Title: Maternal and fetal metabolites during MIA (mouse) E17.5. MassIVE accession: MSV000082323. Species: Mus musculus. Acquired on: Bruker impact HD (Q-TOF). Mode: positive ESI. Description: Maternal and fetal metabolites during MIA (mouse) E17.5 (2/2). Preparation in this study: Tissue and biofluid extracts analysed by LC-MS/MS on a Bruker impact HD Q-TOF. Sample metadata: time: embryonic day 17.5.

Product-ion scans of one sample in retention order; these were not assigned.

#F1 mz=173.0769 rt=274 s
> 105.069  7
> 116.965  6
> 123.115  7
> 124.991  7
> 131.930  12
> 132.959  14
> 137.962  9
> 149.003  15
> 149.943  36
> 150.007  13
> 155.107  4
> 155.964  9
> 167.951  5
> 170.974  10
> 173.078  100

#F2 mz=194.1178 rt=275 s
> 84.957  11
> 89.061  10
> 97.990  9
> 102.058  12
> 123.108  7
> 128.996  13
> 130.960  12
> 133.086  10
> 135.042  26
> 149.007  7
> 159.006  9
> 161.097  17
> 166.865  9
> 167.027  6
> 172.002  14
> 175.077  12
> 176.056  9
> 188.990  8
> 190.933  9
> 192.067  18
> 194.114  100

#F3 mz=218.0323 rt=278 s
> 88.946  42
> 116.982  28
> 134.095  38
> 138.126  39
> 151.969  36
> 153.012  36
> 154.934  36
> 155.030  41
> 157.054  25
> 159.000  100
> 162.105  42
> 172.094  33
> 174.990  36
> 177.002  36
> 182.028  44
> 183.110  41
> 189.089  27
> 193.968  39
> 194.991  25
> 195.016  34
> 205.027  58
> 211.063  30

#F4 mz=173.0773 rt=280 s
> 114.950  9
> 115.054  10
> 130.091  11
> 130.989  14
> 131.928  35
> 132.006  14
> 132.098  11
> 132.885  5
> 132.961  23
> 149.937  17
> 149.960  13
> 155.102  22
> 158.043  10
> 173.079  100

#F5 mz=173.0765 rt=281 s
> 87.048  10
> 88.012  5
> 121.011  5
> 127.113  10
> 130.087  7
> 131.084  7
> 131.927  23
> 133.038  10
> 133.063  6
> 138.963  7
> 146.995  10
> 148.980  8
> 149.001  9
> 149.937  6
> 150.015  14
> 155.108  11
> 155.976  12
> 162.035  11
> 163.083  6
> 167.932  9
> 173.077  100

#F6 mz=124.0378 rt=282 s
> 79.054  3
> 113.960  14
> 124.038  100

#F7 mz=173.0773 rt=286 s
> 75.027  12
> 90.902  9
> 130.988  9
> 131.929  34
> 132.956  10
> 139.017  13
> 147.079  8
> 149.930  23
> 150.971  12
> 155.072  11
> 158.988  12
> 159.048  10
> 161.048  16
> 167.967  8
> 173.081  100

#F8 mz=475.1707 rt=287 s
> 84.078  8
> 86.094  15
> 120.078  11
> 129.097  9
> 162.059  8
> 201.119  11
> 239.126  9
> 240.129  15
> 241.122  13
> 242.074  8
> 256.100  21
> 284.090  12
> 285.124  27
> 299.137  63
> 300.148  19
> 302.100  43
> 368.081  9
> 373.091  10
> 428.297  8
> 441.232  8
> 450.228  9
> 475.167  100

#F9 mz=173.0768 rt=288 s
> 104.073  11
> 116.970  6
> 121.005  12
> 130.990  11
> 131.930  14
> 132.951  8
> 138.088  9
> 140.006  9
> 142.951  6
> 149.937  8
> 149.955  5
> 155.109  8
> 167.972  4
> 168.025  5
> 173.079  100

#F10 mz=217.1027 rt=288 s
> 98.975  20
> 147.076  7
> 149.953  7
> 150.097  7
> 155.972  7
> 157.064  7
> 158.022  8
> 158.997  9
> 174.964  8
> 174.986  7
> 175.962  7
> 176.023  8
> 188.921  6
> 192.968  4
> 193.000  7
> 194.948  10
> 200.016  7
> 213.101  11
> 217.103  100

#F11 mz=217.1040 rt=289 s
> 84.960  9
> 98.972  5
> 113.061  6
> 115.998  6
> 127.961  6
> 155.972  3
> 156.034  6
> 158.998  7
> 172.003  6
> 172.140  6
> 175.024  5
> 175.068  13
> 176.949  4
> 176.998  14
> 192.010  6
> 192.977  7
> 193.012  11
> 194.981  4
> 199.956  11
> 207.024  9
> 211.990  5
> 217.102  100

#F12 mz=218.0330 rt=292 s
> 83.085  44
> 98.975  100
> 121.099  47
> 132.045  53
> 133.938  48
> 140.001  58
> 148.122  32
> 154.933  35
> 159.051  19
> 163.113  32
> 177.007  95
> 183.082  42
> 194.937  21
> 195.013  81
> 206.031  58

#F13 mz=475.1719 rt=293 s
> 129.100  6
> 140.088  5
> 211.121  6
> 225.101  12
> 226.105  7
> 227.111  6
> 239.118  9
> 240.121  5
> 241.134  15
> 251.147  6
> 255.151  5
> 256.124  8
> 257.130  5
> 258.152  6
> 279.189  5
> 285.118  11
> 299.137  87
> 300.144  74
> 301.149  10
> 375.681  5
> 415.152  5
> 475.172  100

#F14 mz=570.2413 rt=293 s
> 86.096  17
> 120.083  11
> 133.056  10
> 185.098  16
> 189.089  10
> 205.107  9
> 215.101  12
> 242.145  8
> 263.134  8
> 304.066  9
> 426.223  11
> 441.103  8
> 492.465  8
> 534.222  12
> 548.823  10
> 552.228  19
> 553.242  11
> 554.281  13
> 555.767  9
> 559.912  11
> 566.292  15
> 570.242  100

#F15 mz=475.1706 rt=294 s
> 120.076  7
> 199.101  11
> 225.103  17
> 226.151  16
> 247.116  9
> 248.114  7
> 275.287  7
> 286.130  8
> 299.142  45
> 300.144  45
> 301.159  9
> 332.123  7
> 403.042  9
> 403.952  11
> 415.158  12
> 454.168  7
> 456.198  8
> 466.757  9
> 472.279  10
> 472.752  8
> 473.258  8
> 475.171  100

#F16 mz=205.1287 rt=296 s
> 93.037  13
> 98.968  12
> 123.960  7
> 134.903  8
> 139.966  10
> 162.949  10
> 163.980  14
> 164.034  17
> 176.977  18
> 178.105  9
> 180.994  6
> 181.992  29
> 182.996  11
> 187.112  28
> 195.097  12
> 205.128  100

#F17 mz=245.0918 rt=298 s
> 110.104  7
> 115.052  17
> 119.019  6
> 156.990  8
> 161.097  9
> 170.058  100
> 170.214  4
> 171.059  21
> 177.027  10
> 178.114  6
> 188.998  5
> 205.009  7
> 218.040  6
> 221.033  6
> 226.177  4
> 227.090  8
> 231.023  6
> 243.080  6
> 245.091  15

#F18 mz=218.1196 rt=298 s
> 95.078  39
> 98.973  23
> 114.129  54
> 131.066  17
> 134.961  20
> 145.022  21
> 161.093  14
> 172.108  38
> 175.960  24
> 176.987  20
> 194.000  17
> 195.014  85
> 201.095  100
> 202.098  14
> 211.985  24
> 213.027  14
> 216.224  14

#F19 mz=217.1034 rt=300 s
> 87.026  5
> 114.125  5
> 128.062  4
> 130.962  6
> 132.958  4
> 145.064  4
> 155.972  10
> 156.977  3
> 163.005  7
> 175.083  4
> 187.074  7
> 191.028  4
> 194.035  4
> 194.982  5
> 198.047  5
> 199.069  5
> 204.999  5
> 211.977  4
> 217.103  100

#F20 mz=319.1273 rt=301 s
> 136.065  5
> 157.089  5
> 184.061  5
> 188.070  23
> 200.099  6
> 214.087  21
> 228.104  12
> 239.079  5
> 255.116  7
> 256.097  46
> 257.102  7
> 274.102  6
> 275.107  6
> 284.091  11
> 285.097  9
> 299.136  10
> 300.153  8
> 302.039  5
> 302.102  100
> 303.100  12
> 317.147  6
> 319.126  88

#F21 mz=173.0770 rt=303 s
> 117.070  7
> 125.095  6
> 131.931  12
> 132.003  19
> 133.040  7
> 142.039  5
> 142.950  17
> 152.114  9
> 156.964  5
> 171.033  7
> 173.076  100

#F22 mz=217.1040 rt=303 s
> 98.979  9
> 128.062  8
> 129.072  14
> 131.083  13
> 138.095  9
> 140.026  14
> 141.055  10
> 151.983  12
> 153.149  15
> 158.006  11
> 169.949  8
> 173.983  25
> 174.968  8
> 180.131  10
> 185.132  15
> 187.070  8
> 193.980  15
> 198.153  11
> 199.064  15
> 206.077  14
> 211.061  8
> 217.102  100

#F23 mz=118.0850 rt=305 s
> 76.926  9
> 98.973  16
> 106.021  12
> 115.045  8
> 118.085  100

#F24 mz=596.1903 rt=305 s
> 85.051  7
> 129.102  9
> 131.092  7
> 171.119  8
> 191.082  8
> 198.122  7
> 240.127  9
> 299.138  92
> 313.211  7
> 348.180  9
> 370.196  7
> 401.164  8
> 475.171  100
> 476.171  22
> 482.651  7
> 554.199  7
> 566.265  9
> 584.076  6
> 591.078  7
> 593.572  7
> 594.312  12
> 596.192  7

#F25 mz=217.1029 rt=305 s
> 97.991  4
> 132.957  8
> 133.925  6
> 142.964  10
> 153.025  7
> 157.004  7
> 158.013  6
> 167.031  10
> 173.981  5
> 174.982  8
> 193.019  9
> 194.024  5
> 198.148  8
> 217.102  100

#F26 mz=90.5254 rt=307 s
> 77.997  26
> 79.016  11
> 82.016  8
> 87.002  100
> 88.020  15

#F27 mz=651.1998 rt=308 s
> 86.094  5
> 120.076  5
> 213.085  5
> 241.134  7
> 268.130  5
> 271.138  6
> 272.110  5
> 297.192  5
> 299.137  29
> 300.144  12
> 301.148  8
> 415.157  6
> 440.684  6
> 475.169  100
> 476.169  23
> 480.214  6
> 506.115  4
> 532.305  4
> 562.792  8
> 572.433  5
> 649.329  5
> 651.203  48

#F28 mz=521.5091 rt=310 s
> 120.081  33
> 152.061  19
> 241.092  18
> 271.077  17
> 276.134  17
> 283.112  25
> 299.137  84
> 301.008  17
> 301.118  40
> 379.853  17
> 392.076  19
> 427.329  18
> 431.111  20
> 457.737  18
> 459.252  19
> 480.196  25
> 498.491  100
> 500.497  18
> 507.493  67
> 514.203  24
> 517.280  19
> 519.861  22

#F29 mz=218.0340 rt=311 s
> 88.948  48
> 97.968  39
> 98.976  100
> 115.075  48
> 116.984  54
> 122.025  74
> 130.052  78
> 157.994  72
> 164.036  41
> 177.005  94
> 186.057  41
> 186.190  100
> 194.028  39
> 195.016  80
> 195.115  39
> 201.106  46

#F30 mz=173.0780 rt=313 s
> 80.988  9
> 90.904  7
> 96.088  8
> 116.996  6
> 117.069  8
> 128.075  8
> 129.070  8
> 131.928  17
> 132.014  11
> 133.932  14
> 143.058  13
> 149.939  17
> 150.972  12
> 155.044  8
> 167.012  7
> 167.953  6
> 173.077  100

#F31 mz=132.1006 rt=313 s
> 86.096  51
> 90.948  11
> 90.976  11
> 108.956  11
> 113.046  16
> 120.044  16
> 132.103  100

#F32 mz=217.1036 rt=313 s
> 98.976  18
> 122.967  8
> 130.999  8
> 132.955  14
> 139.996  16
> 141.965  9
> 142.124  12
> 143.030  9
> 151.940  10
> 155.973  10
> 158.007  6
> 170.158  10
> 174.985  12
> 176.070  8
> 186.070  11
> 191.022  10
> 191.809  7
> 191.994  4
> 192.993  11
> 211.050  9
> 213.000  8
> 217.103  100

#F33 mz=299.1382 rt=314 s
> 110.067  4
> 121.099  5
> 154.059  5
> 161.123  5
> 166.075  4
> 172.103  5
> 179.908  5
> 197.071  6
> 197.117  6
> 207.093  4
> 211.080  5
> 221.104  4
> 226.028  4
> 226.101  6
> 232.052  4
> 239.116  5
> 240.128  13
> 241.100  5
> 272.140  4
> 284.121  10
> 297.239  4
> 299.140  100

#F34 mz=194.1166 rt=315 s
> 90.059  7
> 120.076  4
> 128.010  9
> 135.041  35
> 136.047  4
> 139.017  7
> 147.025  7
> 148.968  8
> 164.060  9
> 164.978  3
> 165.024  7
> 170.962  7
> 171.032  3
> 171.987  11
> 172.044  4
> 179.088  6
> 181.000  12
> 185.032  5
> 189.044  10
> 192.013  8
> 194.118  100

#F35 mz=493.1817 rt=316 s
> 120.078  21
> 211.093  15
> 225.104  19
> 227.118  37
> 241.130  14
> 242.116  14
> 255.109  22
> 277.103  20
> 285.125  27
> 286.127  20
> 287.134  43
> 299.137  60
> 320.117  15
> 321.124  16
> 340.100  14
> 395.159  56
> 413.177  25
> 431.177  16
> 473.159  15
> 475.164  51
> 491.169  15
> 493.182  100

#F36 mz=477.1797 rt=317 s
> 86.094  3
> 224.095  4
> 225.099  7
> 228.120  3
> 239.117  4
> 241.135  8
> 253.137  4
> 271.141  9
> 285.068  4
> 285.129  6
> 299.139  100
> 300.142  28
> 347.104  3
> 347.168  3
> 383.160  3
> 416.211  3
> 420.102  3
> 457.158  6
> 474.158  3
> 475.124  4
> 475.173  32
> 475.246  24

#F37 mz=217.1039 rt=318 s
> 98.974  8
> 116.983  14
> 125.062  6
> 133.926  7
> 142.954  10
> 146.995  6
> 158.012  15
> 170.018  6
> 170.986  7
> 172.964  11
> 173.983  15
> 174.955  10
> 176.929  12
> 177.004  7
> 188.990  7
> 199.109  8
> 206.046  14
> 217.105  100

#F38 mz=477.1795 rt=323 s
> 126.020  52
> 133.100  6
> 135.115  6
> 145.102  6
> 147.114  7
> 159.117  7
> 161.133  10
> 175.149  6
> 189.126  6
> 199.148  7
> 211.148  5
> 212.133  7
> 213.164  5
> 299.138  100
> 300.143  21
> 314.139  5
> 337.252  25
> 338.253  6
> 355.260  7
> 462.266  51
> 463.270  9
> 475.160  6

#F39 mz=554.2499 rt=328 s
> 148.003  48
> 307.241  7
> 335.239  7
> 347.232  9
> 365.248  9
> 383.252  12
> 401.275  11
> 478.259  14
> 480.267  7
> 482.238  9
> 500.243  86
> 501.246  28
> 502.236  10
> 516.211  11
> 518.252  75
> 519.255  19
> 534.217  12
> 536.266  56
> 537.264  18
> 538.255  9
> 552.165  8
> 552.230  100

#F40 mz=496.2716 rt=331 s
> 109.099  11
> 126.020  44
> 159.117  8
> 197.129  7
> 215.182  7
> 231.168  7
> 249.168  11
> 286.127  10
> 293.233  13
> 307.239  19
> 319.222  7
> 325.245  9
> 335.240  17
> 336.236  7
> 337.252  7
> 353.250  9
> 460.253  27
> 478.263  100
> 479.266  24
> 480.267  13
> 490.570  8
> 496.274  78

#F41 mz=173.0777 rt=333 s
> 131.917  4
> 132.000  4
> 132.958  17
> 142.951  5
> 149.000  10
> 149.930  11
> 149.959  4
> 152.066  12
> 154.138  5
> 155.970  7
> 159.002  10
> 159.988  6
> 167.014  7
> 173.077  100

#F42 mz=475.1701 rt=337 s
> 114.924  6
> 151.155  6
> 159.062  7
> 211.126  10
> 212.099  6
> 225.098  12
> 226.107  8
> 239.117  9
> 240.129  13
> 255.151  7
> 264.265  11
> 269.132  6
> 282.278  22
> 283.283  5
> 284.118  7
> 285.127  10
> 299.136  69
> 300.145  24
> 306.909  6
> 332.178  8
> 411.988  7
> 475.170  100

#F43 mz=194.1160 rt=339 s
> 74.972  10
> 89.056  23
> 123.120  11
> 125.034  12
> 128.985  11
> 130.998  17
> 135.045  29
> 145.007  14
> 149.067  11
> 153.018  5
> 170.943  10
> 194.115  100

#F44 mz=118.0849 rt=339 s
> 98.973  12
> 118.085  100

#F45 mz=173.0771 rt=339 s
> 91.056  8
> 121.001  4
> 131.929  5
> 131.951  7
> 132.003  9
> 132.097  6
> 132.960  6
> 145.099  9
> 149.938  13
> 150.017  21
> 154.098  5
> 170.002  10
> 173.077  100

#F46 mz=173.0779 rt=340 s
> 79.021  7
> 84.079  8
> 90.943  7
> 97.992  11
> 114.031  10
> 118.970  5
> 121.007  8
> 126.928  9
> 131.932  8
> 131.953  5
> 132.955  6
> 139.007  7
> 149.007  6
> 149.939  10
> 155.970  8
> 161.061  11
> 165.917  13
> 167.014  10
> 173.077  100

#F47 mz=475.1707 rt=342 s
> 197.112  1
> 212.091  2
> 213.101  1
> 213.136  1
> 225.068  1
> 225.100  8
> 226.105  2
> 227.116  2
> 239.114  2
> 240.126  4
> 241.133  3
> 242.135  1
> 255.146  2
> 257.124  1
> 272.150  2
> 285.125  5
> 299.138  34
> 300.145  23
> 301.150  7
> 415.151  2
> 473.149  3
> 475.170  100

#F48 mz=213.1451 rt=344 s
> 84.959  11
> 107.071  5
> 125.981  9
> 131.929  12
> 133.079  4
> 143.999  4
> 147.933  5
> 151.098  5
> 152.944  7
> 164.049  7
> 166.125  7
> 170.964  7
> 171.966  5
> 172.976  6
> 173.957  4
> 185.067  7
> 190.962  8
> 191.967  5
> 194.118  4
> 195.118  15
> 209.984  7
> 213.145  100

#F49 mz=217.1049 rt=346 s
> 98.976  9
> 114.089  8
> 132.955  8
> 142.952  8
> 170.989  8
> 173.130  10
> 174.972  10
> 174.992  14
> 178.016  9
> 186.933  12
> 192.990  10
> 211.016  13
> 217.104  100

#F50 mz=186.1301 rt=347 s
> 75.027  10
> 93.034  10
> 98.974  44
> 116.981  15
> 123.037  14
> 127.092  45
> 140.000  16
> 141.117  7
> 143.956  6
> 144.026  12
> 145.103  31
> 149.078  9
> 153.003  9
> 155.057  9
> 163.018  6
> 163.113  100
> 164.020  10
> 164.117  12
> 175.117  8
> 178.993  7
> 184.105  7
> 186.127  48

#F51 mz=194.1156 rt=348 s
> 110.976  9
> 117.068  14
> 117.997  11
> 135.042  57
> 137.070  6
> 148.969  7
> 153.022  15
> 153.931  5
> 167.015  11
> 176.032  8
> 176.994  8
> 179.994  6
> 191.992  10
> 194.117  100

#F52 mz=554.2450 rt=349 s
> 204.971  1
> 205.979  1
> 217.978  1
> 222.978  1
> 246.011  1
> 248.022  1
> 446.163  1
> 498.204  1
> 500.215  11
> 501.216  4
> 502.214  1
> 503.216  1
> 516.204  1
> 518.223  10
> 519.226  3
> 534.226  1
> 536.235  13
> 537.237  5
> 538.255  1
> 552.234  4
> 552.333  1
> 554.245  100

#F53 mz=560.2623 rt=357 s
> 143.116  2
> 224.000  2
> 283.109  2
> 337.251  6
> 386.727  3
> 503.200  3
> 504.214  3
> 506.225  2
> 507.239  3
> 524.243  10
> 525.246  3
> 539.233  3
> 540.252  3
> 540.298  3
> 542.247  7
> 543.246  2
> 554.248  13
> 557.248  12
> 557.304  3
> 557.746  3
> 558.246  16
> 560.261  100

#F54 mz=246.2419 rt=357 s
> 98.972  9
> 124.114  12
> 175.085  9
> 177.005  7
> 178.997  11
> 184.206  8
> 201.233  9
> 203.943  7
> 204.961  10
> 210.168  13
> 228.229  10
> 246.244  100

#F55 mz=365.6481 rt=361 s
> 122.071  3
> 127.038  3
> 173.085  3
> 215.107  3
> 234.110  5
> 235.117  3
> 236.112  4
> 237.113  3
> 245.120  11
> 264.131  6
> 266.119  7
> 269.097  3
> 275.125  26
> 276.144  4
> 282.116  4
> 287.126  15
> 291.083  3
> 305.099  3
> 305.137  100
> 306.144  8
> 321.128  5
> 343.148  5

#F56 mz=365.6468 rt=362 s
> 117.076  7
> 120.077  16
> 191.080  11
> 191.972  8
> 201.998  7
> 208.098  11
> 216.115  10
> 222.108  9
> 231.093  8
> 235.120  9
> 245.121  11
> 253.131  8
> 264.126  21
> 273.127  12
> 275.131  74
> 282.113  9
> 289.977  7
> 291.123  7
> 305.070  8
> 305.135  100
> 306.141  24
> 321.141  7

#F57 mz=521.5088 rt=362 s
> 139.099  10
> 148.002  100
> 149.008  10
> 176.151  12
> 198.137  12
> 253.194  10
> 299.145  13
> 316.803  10
> 322.841  11
> 357.796  10
> 397.029  10
> 414.653  11
> 427.154  10
> 443.382  11
> 457.038  10
> 463.287  14
> 464.268  12
> 465.283  10
> 498.497  38
> 502.268  13
> 506.222  15
> 507.501  41

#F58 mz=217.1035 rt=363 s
> 97.990  9
> 112.085  8
> 116.983  9
> 133.927  6
> 140.001  7
> 140.997  4
> 144.025  7
> 148.012  9
> 149.054  10
> 151.932  10
> 152.970  7
> 155.972  10
> 174.947  7
> 174.965  6
> 192.983  9
> 198.141  7
> 202.870  6
> 217.103  100

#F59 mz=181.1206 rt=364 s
> 97.065  9
> 98.973  15
> 116.984  6
> 121.098  5
> 122.105  8
> 123.077  16
> 125.056  9
> 139.996  10
> 140.078  6
> 141.962  12
> 153.008  6
> 156.977  8
> 158.015  12
> 159.083  14
> 159.964  8
> 163.114  22
> 168.966  9
> 172.990  6
> 176.023  9
> 178.987  10
> 181.123  100

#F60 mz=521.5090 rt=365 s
> 130.056  23
> 148.003  100
> 298.110  21
> 299.139  31
> 318.079  19
> 327.183  18
> 383.233  19
> 388.691  18
> 395.483  18
> 423.493  19
> 433.960  20
> 466.268  27
> 482.294  18
> 486.261  30
> 489.486  32
> 498.230  25
> 498.496  78
> 502.241  22
> 504.272  18
> 507.498  47
> 518.250  19
> 519.290  25
